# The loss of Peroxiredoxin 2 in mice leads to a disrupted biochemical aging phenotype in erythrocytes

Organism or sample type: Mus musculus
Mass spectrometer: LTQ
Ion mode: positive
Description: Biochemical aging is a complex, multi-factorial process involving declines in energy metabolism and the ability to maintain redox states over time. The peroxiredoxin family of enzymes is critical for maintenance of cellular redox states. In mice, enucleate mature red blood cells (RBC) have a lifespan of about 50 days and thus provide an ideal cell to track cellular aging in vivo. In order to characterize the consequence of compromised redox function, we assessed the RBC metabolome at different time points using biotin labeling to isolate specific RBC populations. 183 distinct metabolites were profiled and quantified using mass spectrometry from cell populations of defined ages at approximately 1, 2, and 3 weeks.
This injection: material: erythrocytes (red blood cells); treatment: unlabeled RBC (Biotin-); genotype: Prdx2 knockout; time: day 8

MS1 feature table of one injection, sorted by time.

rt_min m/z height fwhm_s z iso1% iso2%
5.66 673.6 2.1e4 4 - - -
5.66 667.3 2.0e4 4 - - -
5.66 888.3 2.0e4 4 1 83 -
5.66 913.8 1.9e4 4 - - -
5.66 865.5 1.9e4 3 - - -
5.66 796.6 1.9e4 6 - - -
5.66 568.1 1.9e4 4 - - -
5.66 383.3 1.6e4 9 - - -
5.66 388.3 1.6e4 8 - - -
5.66 446.4 1.6e4 6 - - -
5.66 896.7 1.6e4 2 - - -
5.66 924.5 1.6e4 4 - - -
5.66 845.5 1.5e4 3 - - -
5.66 502.2 1.5e4 4 - - -
5.66 264.1 1.4e4 3 - - -
5.66 194.2 1.3e4 8 - - -
5.66 267.2 1.3e4 6 - - -
5.66 507.4 1.2e4 6 - - -
5.67 374.1 2.7e4 3 - - -
5.67 379.2 2.7e4 2 - - -
5.67 449.5 2.4e4 6 - - -
5.67 870.5 2.3e4 2 - - -
5.67 749.3 2.2e4 4 - - -
5.67 907.8 2.1e4 3 - - -
5.67 358.3 2.1e4 4 - - -
5.67 367.3 1.9e4 5 - - -
5.67 842.5 1.8e4 5 - - -
5.67 421.2 1.8e4 6 - - -
5.67 528.4 1.7e4 11 - - -
5.67 455.2 1.7e4 3 - - -
5.67 589.5 1.6e4 5 - - -
5.67 372.4 1.6e4 3 - - -
5.67 408.4 1.5e4 4 - - -
5.67 465.3 1.4e4 5 - - -
5.67 943.1 1.3e4 3 - - -
5.67 137.1 1.1e4 6 - - -
5.68 853.8 4.7e4 4 - - -
5.68 879.6 3.8e4 5 1 84 -
5.68 772.8 3.3e4 3 - - -
5.68 850.5 3.2e4 8 - - -
5.68 336.7 3.1e4 4 - - -
5.68 928.5 2.6e4 3 - - -
5.68 899.6 2.4e4 7 - - -
5.68 519.3 1.8e4 6 - - -
5.68 750.3 1.8e4 3 - - -
5.68 890.4 1.7e4 7 - - -
5.68 529.6 1.6e4 6 - - -
5.68 743.2 1.6e4 6 - - -
5.68 510.2 1.5e4 8 - - -
5.68 473.3 1.3e4 7 - - -
5.68 690.3 1.3e4 2 - - -
5.68 247.1 1.3e4 11 - - -
5.68 760.5 1.1e4 4 - - -
5.68 642.2 1.1e4 3 - - -
5.69 900.6 6.6e4 5 1 81 -
5.69 770.5 4.2e4 4 1 77 -
5.69 786.7 4.1e4 2 1 59 -
5.69 773.4 3.9e4 4 1 61 -
5.69 772.5 3.1e4 3 - - -
5.69 846.6 3.0e4 5 - - -
5.69 852.6 3.0e4 6 - - -
5.69 748.3 2.0e4 7 - - -
5.69 453.4 2.0e4 3 - - -
5.69 737.1 1.9e4 3 - - -
5.69 778.6 1.8e4 4 - - -
5.69 525.4 1.6e4 5 - - -
5.69 444.2 1.5e4 7 - - -
5.69 707.5 1.2e4 3 - - -
5.69 649.6 1.2e4 3 - - -
5.69 657.6 1.2e4 3 - - -
5.69 825.6 5.5e4 4 - - -
5.69 410.2 4.2e4 8 - - -
5.69 758.6 4.2e4 3 - - -
5.69 822.9 4.1e4 6 - - -
5.69 821.8 3.5e4 6 - - -
5.69 817.6 3.4e4 6 - - -
5.69 872.4 3.1e4 2 - - -
5.69 882.8 2.9e4 2 - - -
5.69 789.6 2.7e4 2 - - -
5.69 860.0 2.6e4 4 - - -
5.69 671.6 2.4e4 2 - - -
5.69 633.6 1.6e4 3 - - -
5.70 780.5 5.4e4 4 - - -
5.70 757.5 4.3e4 4 - - -
5.70 764.7 2.8e4 4 - - -
5.70 858.4 2.7e4 4 - - -
5.70 309.1 1.3e4 5 - - -
5.70 893.3 1.2e4 3 - - -
5.70 458.4 1.1e4 5 - - -
5.71 470.2 6.7e4 2 1 43 -
5.71 848.5 4.7e4 2 - - -
5.71 792.5 4.5e4 4 1 71 -
5.71 849.5 4.3e4 2 - - -
5.71 409.0 3.7e4 5 - - -
5.71 815.6 3.6e4 4 - - -
5.71 475.4 3.4e4 4 1 39 -
5.71 777.7 3.3e4 3 - - -
5.71 767.4 2.2e4 4 - - -
5.71 769.5 1.7e4 6 - - -
5.71 906.8 1.6e4 4 - - -
5.71 762.5 1.5e4 5 - - -
5.71 439.5 1.5e4 3 - - -
5.71 332.3 1.4e4 3 - - -
5.71 569.5 1.3e4 6 - - -
5.71 820.5 5.1e4 3 - - -
5.71 406.4 4.5e4 2 - - -
5.71 834.6 4.2e4 2 - - -
5.71 369.4 2.6e4 2 - - -
5.71 503.4 1.8e4 8 - - -
5.71 702.1 1.4e4 3 - - -
5.71 448.3 1.3e4 2 - - -
5.71 562.5 1.3e4 4 - - -
5.71 689.8 1.2e4 3 - - -
5.71 693.0 1.1e4 4 - - -
5.72 433.3 2.9e4 3 - - -
5.72 904.5 2.0e4 3 - - -
5.72 628.4 1.8e4 3 - - -
5.72 322.3 1.5e4 10 - - -
5.72 796.2 1.3e4 5 - - -
5.72 556.1 1.3e4 3 - - -
5.72 424.3 1.2e4 3 - - -
5.72 587.7 1.2e4 3 - - -
5.73 812.8 4.1e4 4 - - -
5.73 584.3 1.8e4 2 - - -
5.73 798.4 1.2e4 3 - - -
5.73 600.4 1.2e4 6 - - -
5.73 288.2 1.1e4 3 - - -
5.73 802.5 6.8e4 8 - - -
5.73 384.2 5.6e4 2 - - -
5.73 427.9 5.3e4 2 - - -
5.73 801.0 4.2e4 4 - - -
5.73 540.3 2.4e4 2 - - -
5.73 548.4 2.2e4 2 1 39 -
5.73 415.5 1.8e4 5 - - -
5.74 541.3 1.9e4 8 - - -
5.74 398.3 1.9e4 4 - - -
5.74 116.2 1.1e4 5 - - -
5.75 496.2 1.9e4 2 - - -
5.75 457.8 1.5e4 4 - - -
5.75 193.1 1.1e4 4 - - -
5.75 795.5 2.5e4 5 - - -
5.75 452.3 2.1e4 2 - - -
5.75 501.4 1.3e4 2 - - -
5.75 134.0 1.1e4 4 - - -
5.76 294.2 1.2e4 3 - - -
5.77 408.2 3.0e4 10 - - -
5.77 320.4 2.0e4 3 - - -
5.77 823.2 1.6e4 4 - - -
5.77 389.2 1.6e4 4 - - -
5.78 785.5 6.4e4 6 - - -
5.78 344.0 3.8e4 5 - - -
5.78 794.2 3.3e4 4 - - -
5.78 565.9 1.8e4 6 - - -
5.78 440.1 5.1e4 3 - - -
5.78 837.3 1.4e4 3 - - -
5.78 143.2 1.3e4 11 - - -
5.79 824.3 4.1e4 3 - - -
5.79 801.8 3.3e4 3 - - -
5.79 390.4 2.5e4 5 - - -
5.79 349.3 2.4e4 3 - - -
5.79 148.3 2.0e4 9 - - -
5.79 846.3 1.7e4 4 - - -
5.79 537.6 1.6e4 4 - - -
5.79 296.1 1.6e4 10 - - -
5.79 331.0 1.5e4 6 - - -
5.79 622.2 1.1e4 3 - - -
5.80 826.5 5.7e4 3 1 75 -
5.80 813.1 4.6e4 3 - - -
5.80 428.0 3.8e4 5 - - -
5.80 802.8 3.8e4 7 - - -
5.80 825.7 3.5e4 4 - - -
5.80 343.4 3.0e4 5 - - -
5.80 871.4 2.9e4 3 - - -
5.80 433.4 2.9e4 2 - - -
5.80 429.0 2.2e4 5 - - -
5.80 317.2 1.5e4 7 - - -
5.80 346.1 1.4e4 6 - - -
5.80 386.2 1.4e4 7 - - -
5.80 663.7 1.4e4 5 - - -
5.80 226.2 1.3e4 4 - - -
5.80 788.5 1.3e4 7 - - -
5.80 484.2 5.6e4 3 1 48 17
5.80 740.3 4.9e4 4 1 63 -
5.80 489.3 2.7e4 3 - - -
5.80 873.3 2.7e4 3 - - -
5.80 436.2 2.6e4 6 - - -
5.80 194.3 2.2e4 8 - - -
5.80 378.2 1.7e4 3 - - -
5.80 306.1 1.4e4 3 - - -
5.80 318.1 1.4e4 3 - - -
5.80 261.2 1.2e4 6 - - -
5.80 137.1 1.1e4 11 - - -
5.80 499.5 1.1e4 6 - - -
5.81 412.2 7.4e4 3 - - -
5.81 841.1 3.7e4 2 - - -
5.81 362.2 3.6e4 2 - - -
5.81 441.3 2.9e4 6 - - -
5.81 844.4 2.9e4 6 1 83 -
5.81 103.2 2.6e4 10 - - -
5.81 835.6 2.5e4 4 - - -
